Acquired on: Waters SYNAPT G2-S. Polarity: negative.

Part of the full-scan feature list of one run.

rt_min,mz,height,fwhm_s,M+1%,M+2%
10.91,474.237,1.3e3,11,-,-
10.91,353.211,6.3e2,6,-,-
10.91,474.125,5.8e2,17,-,-
10.91,474.081,5.1e2,10,-,-
10.91,618.376,5.1e2,6,-,-
10.91,1069.477,4.2e2,12,72,-
10.93,668.377,3.9e3,7,28,-
10.93,621.398,2.6e3,3,45,-
10.93,613.199,2.2e3,33,44,-
10.93,801.483,1.6e3,25,-,-
10.93,405.140,1.3e3,18,-,-
10.93,756.391,1.3e3,4,-,-
10.93,578.342,1.0e3,3,-,-
10.93,293.195,8.3e2,12,-,-
10.93,474.170,8.2e2,10,-,-
10.93,443.236,6.9e2,6,-,-
10.93,474.372,6.9e2,16,-,-
10.93,701.248,4.9e2,40,-,-
10.93,1096.588,4.9e2,24,-,-
10.93,474.099,4.8e2,15,-,-
10.93,649.385,4.7e2,6,-,-
10.93,610.334,4.2e2,12,-,-
10.93,720.407,4.2e2,12,-,-
10.95,712.274,4.1e3,5,-,-
10.95,602.337,2.5e3,5,25,-
10.95,474.176,8.5e2,14,-,-
10.95,474.253,8.1e2,13,46,-
10.95,752.264,5.8e2,7,-,-
10.95,652.381,5.7e2,4,-,-
10.95,680.335,4.3e2,5,-,-
10.97,632.354,3.0e3,6,42,23
10.97,365.212,1.4e3,5,-,-
10.97,281.248,1.4e3,7,-,-
10.97,474.317,1.1e3,18,-,-
10.97,439.272,1.0e3,27,-,-
10.97,621.433,4.4e2,5,-,-
10.98,828.576,3.5e3,5,32,16
10.98,996.640,3.3e3,6,74,15
10.98,558.331,2.1e3,5,-,-
10.98,636.347,1.5e3,7,23,-
10.98,474.232,7.4e2,10,-,-
10.98,660.421,7.3e2,6,-,-
10.98,459.292,5.0e2,10,-,-
10.98,527.324,4.6e2,14,-,-
10.98,251.131,4.2e2,44,-,-
10.98,474.407,4.1e2,7,-,-
11.01,275.168,1.8e3,40,-,-
11.01,441.219,1.4e3,22,-,-
11.01,667.387,1.3e3,12,-,-
11.01,483.298,1.2e3,21,18,-
11.01,904.557,1.0e3,5,60,-
11.01,474.210,9.4e2,5,-,-
11.01,474.157,8.8e2,15,-,-
11.01,459.258,8.7e2,17,-,-
11.01,606.248,6.6e2,6,-,-
11.01,387.210,5.7e2,6,-,-
11.01,294.182,5.6e2,34,-,-
11.01,475.203,5.5e2,13,-,-
11.01,690.430,4.3e2,5,-,-
11.01,702.396,4.1e2,39,-,-
11.03,321.210,3.5e3,29,-,-
11.03,641.193,2.3e3,14,-,-
11.03,558.259,1.6e3,19,-,-
11.03,686.360,1.2e3,6,-,-
11.03,802.486,1.1e3,5,-,-
11.03,613.332,1.0e3,6,-,-
11.03,384.256,1.0e3,5,-,-
11.03,160.935,8.7e2,5,-,-
11.03,531.239,8.7e2,8,-,-
11.03,690.396,8.6e2,14,-,-
11.03,666.397,7.2e2,8,-,-
11.03,826.557,6.7e2,8,-,-
11.03,582.339,5.9e2,9,-,-
11.03,603.365,5.3e2,5,-,-
11.03,678.394,4.3e2,13,-,-
11.03,606.376,4.2e2,8,-,-
11.05,558.197,2.7e3,3,-,-
11.05,674.400,2.4e3,4,42,-
11.05,648.349,2.0e3,5,-,-
11.05,626.365,1.6e3,5,41,-
11.05,251.085,4.1e2,23,-,-
11.06,485.325,2.6e3,4,-,-
11.06,976.576,1.1e3,8,63,-
11.06,638.364,1.0e3,4,-,-
11.06,616.283,9.2e2,3,-,-
11.06,809.514,8.7e2,7,-,-
11.06,606.339,8.2e2,21,-,-
11.08,1083.528,1.0e3,4,-,-
11.08,999.579,6.1e2,4,-,-
11.08,621.329,4.7e2,24,-,-
11.08,782.405,4.5e2,9,-,-
11.08,744.444,4.5e2,6,-,-
11.10,562.222,2.6e3,4,-,-
11.10,563.227,2.2e3,4,-,-
11.10,134.895,2.0e3,11,-,-
11.10,544.212,1.6e3,4,-,-
11.10,481.199,1.3e3,5,-,-
11.10,196.038,1.0e3,4,-,-
11.10,520.188,9.7e2,4,-,-
11.10,481.373,8.0e2,4,-,-
11.10,503.186,7.4e2,4,-,-
11.10,581.303,5.3e2,6,-,-
11.11,377.141,3.5e3,6,33,-
11.11,786.529,1.2e3,6,-,-
11.11,780.510,1.1e3,3,55,-
11.11,680.157,1.0e3,6,40,-
11.11,628.378,1.0e3,5,-,-
11.11,136.892,7.3e2,11,-,-
11.11,462.297,5.0e2,4,-,-
11.11,537.189,4.8e2,6,-,-
11.13,580.325,3.0e3,4,-,-
11.13,620.225,2.9e3,6,41,20
11.13,289.217,2.6e3,7,-,-
11.13,426.301,1.6e3,3,-,-
11.13,726.377,1.1e3,6,-,-
11.13,565.285,8.5e2,6,-,-
11.13,540.265,4.9e2,6,-,-
11.13,341.194,4.6e2,6,-,-
11.13,479.295,4.4e2,21,-,-
11.13,1102.611,4.1e2,6,-,-
11.15,443.300,2.7e3,5,-,-
11.15,694.264,1.4e3,5,-,-
11.15,538.266,1.2e3,4,-,-
11.15,418.307,1.2e3,7,-,-
11.15,534.354,6.7e2,6,-,-
11.15,816.541,4.9e2,13,-,-
11.17,345.204,3.7e3,5,-,-
11.17,216.854,1.7e3,6,-,-
11.17,594.375,1.7e3,6,-,-
11.17,194.906,1.1e3,4,-,-
11.17,616.321,1.1e3,5,-,-
11.17,704.410,1.0e3,9,-,-
11.17,726.389,8.1e2,14,-,-
11.17,970.542,7.8e2,11,-,-
11.17,373.202,7.4e2,6,-,-
11.17,794.491,6.1e2,8,-,-
11.19,337.310,4.4e3,7,25,-
11.19,325.216,1.7e3,6,-,-
11.19,602.328,1.5e3,6,-,-
11.19,646.369,1.3e3,4,38,-
11.19,383.221,1.2e3,6,-,-
11.19,676.417,1.1e3,7,54,-
11.19,632.389,1.1e3,5,-,-
11.19,650.365,9.5e2,12,45,-
11.19,624.220,7.0e2,9,29,-
11.19,168.990,5.1e2,72,-,-
11.19,652.378,4.2e2,6,-,-
11.21,277.122,2.2e3,5,-,-
11.21,636.348,1.6e3,6,-,-
11.21,495.326,1.1e3,7,-,-
11.21,566.345,1.1e3,8,-,-
11.21,608.354,6.6e2,15,-,-
11.21,411.219,5.6e2,6,-,-
11.21,840.463,5.1e2,20,-,-
11.23,558.331,4.3e3,14,37,38
11.23,828.574,3.1e3,7,58,17
11.23,1029.682,2.4e3,4,-,-
11.23,309.279,2.0e3,4,-,-
11.23,1031.696,1.8e3,4,41,-
11.23,620.353,1.5e3,6,29,-
11.23,509.290,1.2e3,9,-,-
11.23,612.386,1.2e3,11,-,-
11.23,165.979,7.9e2,3,-,-
11.23,507.272,6.2e2,22,-,-
11.23,770.464,6.1e2,4,-,-
11.23,971.542,4.8e2,16,-,-
11.23,538.314,4.8e2,21,-,-
11.23,419.255,4.7e2,12,-,-
11.25,585.351,2.5e3,11,31,10
11.25,509.282,9.8e2,9,-,-
11.25,796.510,8.8e2,11,58,-
11.25,645.332,5.8e2,18,-,-
11.25,648.385,5.4e2,6,-,-
11.26,321.218,4.1e3,15,17,-
11.26,634.369,2.9e3,5,40,-
11.26,536.333,2.5e3,4,-,-
11.26,267.115,1.5e3,21,-,-
11.26,464.312,1.2e3,6,-,-
11.26,525.280,9.9e2,21,-,-
11.26,815.522,9.3e2,7,-,-
11.26,487.262,9.2e2,24,-,-
11.26,501.280,8.9e2,22,-,-
11.26,858.544,8.9e2,5,-,-
11.26,225.222,8.8e2,4,-,-
11.26,842.477,7.0e2,14,-,-
11.26,688.379,6.4e2,6,58,-
11.26,826.481,6.0e2,14,-,-
11.26,1039.627,5.8e2,6,-,-
11.26,746.418,5.5e2,5,-,-
11.26,830.512,5.5e2,12,-,-
11.26,644.387,4.8e2,9,-,-
11.26,832.529,4.6e2,19,-,-
11.26,728.408,4.5e2,8,-,-
11.26,505.336,4.4e2,20,-,-
11.26,860.485,4.1e2,17,-,-
11.28,656.376,3.5e3,6,40,13
11.28,177.165,3.1e3,4,-,-
11.28,307.222,2.9e3,23,-,-
11.28,425.163,2.7e3,4,-,-
11.28,522.318,2.6e3,8,26,-
11.28,738.392,2.3e3,4,70,110
11.28,309.221,1.9e3,4,-,-
11.28,511.302,1.8e3,26,-,-
11.28,754.463,1.2e3,10,44,-
11.28,762.489,1.2e3,6,42,-
11.28,335.225,1.2e3,43,-,-
11.28,526.294,1.1e3,12,-,-
11.28,814.519,1.1e3,13,-,-
11.28,840.536,8.9e2,6,39,-
11.28,137.134,8.7e2,4,-,-
11.28,702.395,7.1e2,9,-,-
11.28,632.355,6.6e2,8,-,-
11.28,858.472,5.6e2,27,-,-
11.28,598.371,5.5e2,7,-,-
11.28,796.503,4.9e2,18,-,-
11.28,804.509,4.7e2,15,-,-
11.30,552.328,2.5e3,4,33,-
11.30,436.318,1.8e3,5,-,-
11.30,400.285,1.6e3,3,-,-
11.30,508.302,9.4e2,11,35,-
11.30,387.208,8.9e2,8,-,-
11.30,452.279,8.1e2,12,-,-
11.30,293.205,6.3e2,9,-,-
11.30,812.502,5.2e2,22,-,-
11.30,311.204,4.5e2,7,-,-
11.31,227.201,3.1e3,4,-,-
11.31,481.296,1.8e3,12,-,-
11.31,672.385,8.0e2,9,-,-
11.31,365.197,5.9e2,25,-,-
11.31,788.505,5.4e2,10,-,-
11.31,503.257,4.9e2,11,-,-
11.31,464.287,4.8e2,27,-,-
11.33,277.122,3.7e3,6,-,-
11.33,638.295,1.5e3,6,31,-
11.33,824.475,1.1e3,5,40,-
11.33,602.337,8.5e2,7,-,-
11.33,366.300,7.9e2,6,-,-
11.33,168.990,5.2e2,22,-,-
11.33,636.382,4.7e2,19,-,-
11.35,382.237,1.9e3,4,-,-
11.35,620.356,1.6e3,9,-,-
11.35,621.434,1.5e3,7,49,-
11.35,562.337,7.4e2,9,-,-
11.35,477.282,4.4e2,23,-,-
11.38,450.300,4.7e3,4,-,-
11.38,457.293,4.3e3,5,-,-
11.38,824.489,8.8e2,6,-,-
11.38,708.278,5.4e2,5,-,-
11.38,187.097,4.3e2,11,-,-
11.38,637.353,4.3e2,10,-,-
11.39,353.142,4.3e3,5,32,-
11.39,487.243,4.1e3,17,29,-
11.39,603.352,3.7e3,6,35,-
11.39,299.258,3.5e3,5,-,-
11.39,622.370,1.8e3,7,-,-
11.39,321.220,1.7e3,12,-,-
11.39,658.407,1.6e3,6,48,19
11.39,365.233,1.4e3,9,19,-
11.39,564.238,1.2e3,5,-,-
11.39,381.230,1.0e3,20,-,-
11.39,534.260,9.2e2,23,-,-
11.39,427.320,8.8e2,7,-,-
11.39,774.488,8.6e2,11,50,-
11.39,443.300,8.0e2,6,-,-
11.39,301.216,6.3e2,9,-,-
11.39,449.325,6.1e2,7,-,-
11.39,828.496,6.0e2,17,-,-
11.39,671.337,5.4e2,5,-,-
11.39,844.495,5.4e2,18,-,-
11.39,674.364,5.0e2,15,-,-
11.39,349.240,4.9e2,23,-,-
11.39,276.029,4.2e2,13,-,-
11.41,437.266,2.8e3,40,29,-
11.41,606.376,2.1e3,4,-,-
11.41,690.393,2.0e3,3,-,-
11.41,532.300,1.0e3,4,-,-
11.41,231.212,8.5e2,7,-,-
11.41,221.155,8.1e2,7,-,-
11.41,293.195,7.4e2,7,-,-
11.41,311.168,7.2e2,17,-,-
11.41,387.191,6.8e2,6,-,-
11.41,430.298,5.7e2,6,-,-
11.43,652.380,1.6e3,6,-,-
11.43,444.275,1.3e3,3,-,-
11.43,395.243,9.3e2,7,-,-
11.43,642.374,8.6e2,9,-,-
11.43,617.408,6.8e2,3,-,-
11.43,644.393,5.4e2,8,-,-
11.45,463.287,1.2e3,26,-,-
11.45,385.147,1.2e3,5,-,-
11.45,571.348,8.8e2,8,-,-
11.45,664.253,7.4e2,5,-,-
11.45,455.281,6.5e2,6,-,-
11.45,582.339,6.4e2,9,-,-
11.45,365.269,5.7e2,19,-,-
11.45,483.307,5.5e2,7,-,-
11.45,626.364,5.3e2,5,-,-
11.45,377.196,5.1e2,22,-,-
11.45,667.307,5.0e2,15,-,-
11.45,235.100,4.7e2,30,-,-
11.46,369.300,3.0e3,3,-,-
11.46,500.277,2.4e3,26,-,-
11.46,932.581,1.2e3,15,69,-
11.46,552.271,1.1e3,12,-,-
11.46,353.215,1.0e3,15,-,-
11.46,413.307,1.0e3,3,-,-
11.46,528.271,7.3e2,19,-,-
11.46,632.318,7.0e2,7,-,-
11.46,363.327,6.1e2,8,-,-
11.46,662.401,6.0e2,8,-,-
11.46,688.381,5.5e2,15,-,-
11.46,341.248,4.8e2,5,-,-
11.46,532.338,4.5e2,5,-,-
11.48,800.504,4.2e3,10,48,-
11.48,439.284,2.8e3,4,-,-
11.48,666.396,2.5e3,5,28,-
11.48,852.609,2.1e3,4,-,-
11.48,387.207,1.3e3,5,-,-
11.48,660.384,9.0e2,6,-,-
11.48,546.278,6.6e2,12,-,-
11.48,431.234,6.1e2,26,-,-
11.48,842.480,5.0e2,6,-,-
11.48,444.203,4.9e2,11,-,-
11.48,367.213,4.7e2,25,-,-
11.50,601.341,1.3e3,8,-,-
11.50,666.306,7.6e2,14,-,-
11.50,325.275,4.3e2,7,-,-
11.51,594.375,3.0e3,12,-,-
11.51,565.367,2.1e3,5,-,-
11.51,672.385,1.9e3,5,42,-
11.51,277.122,1.7e3,5,-,-
11.51,526.286,6.5e2,10,-,-
11.51,159.939,6.4e2,12,-,-
11.51,339.290,6.2e2,7,-,-
11.51,594.249,5.8e2,9,-,-
11.51,353.269,5.4e2,7,-,-
11.51,527.294,4.7e2,15,-,-
11.51,868.492,4.6e2,9,-,-
11.53,421.225,3.4e3,15,26,-
11.53,377.162,2.8e3,4,-,-
11.53,255.232,2.5e3,6,20,-
11.53,681.401,2.4e3,18,41,-
11.53,307.194,2.4e3,22,23,-
11.53,524.276,2.1e3,29,-,-
11.53,238.913,2.1e3,5,-,-
11.53,337.204,1.3e3,15,-,-
11.53,195.906,1.3e3,5,-,-
11.53,341.269,1.2e3,11,21,-
11.53,649.440,1.2e3,4,-,-
11.53,476.277,1.2e3,19,-,-
11.53,217.854,1.2e3,7,-,-
11.53,562.311,1.1e3,7,17,-
11.53,251.132,9.7e2,6,-,-
11.53,415.206,9.2e2,5,-,-
11.53,309.174,9.0e2,17,-,-
11.53,632.389,8.9e2,6,-,-
11.53,373.202,8.8e2,17,-,-
11.53,401.223,8.7e2,14,-,-
11.53,176.895,8.4e2,7,-,-
11.53,802.590,8.2e2,5,-,-
11.53,313.274,8.1e2,7,-,-
11.53,409.259,7.7e2,16,-,-
11.53,177.902,7.0e2,5,-,-
11.53,883.523,6.8e2,8,34,-
11.53,295.157,6.2e2,12,-,-
11.53,632.355,5.6e2,11,-,-
11.53,339.185,5.5e2,7,-,-
11.53,323.189,5.3e2,7,-,-
11.53,502.290,5.2e2,7,-,-
11.53,873.699,4.9e2,13,-,-
11.53,100.926,4.7e2,15,-,-
11.53,425.255,4.7e2,19,-,-
11.53,353.199,4.6e2,41,-,-
11.53,613.393,4.4e2,5,-,-
11.53,536.297,4.4e2,16,-,-
11.53,493.334,4.3e2,8,-,-
11.53,367.321,4.1e2,9,-,-
11.56,459.294,2.4e3,5,-,-
11.56,534.355,1.9e3,13,38,-
11.56,291.232,1.6e3,7,-,-
11.56,457.314,1.2e3,6,-,-
11.56,585.343,1.2e3,4,-,-
11.56,505.272,1.0e3,6,-,-
11.56,536.369,6.3e2,8,-,-
11.56,439.271,5.3e2,6,-,-
11.56,490.328,4.8e2,5,-,-
11.58,297.243,2.9e3,5,31,-
11.58,595.378,9.6e2,12,-,-
11.58,429.284,4.4e2,8,-,-
11.58,337.189,4.3e2,6,-,-
11.58,646.333,4.1e2,28,-,-
11.59,493.294,2.5e3,5,-,-
11.59,433.331,2.3e3,4,-,-
11.59,285.243,8.9e2,8,-,-
11.59,678.267,8.8e2,6,59,-
11.59,428.279,8.3e2,6,-,-
11.59,413.233,8.0e2,15,-,-
11.59,636.421,5.3e2,5,-,-
11.61,343.285,2.1e3,4,-,-
11.63,317.248,3.1e3,5,18,-
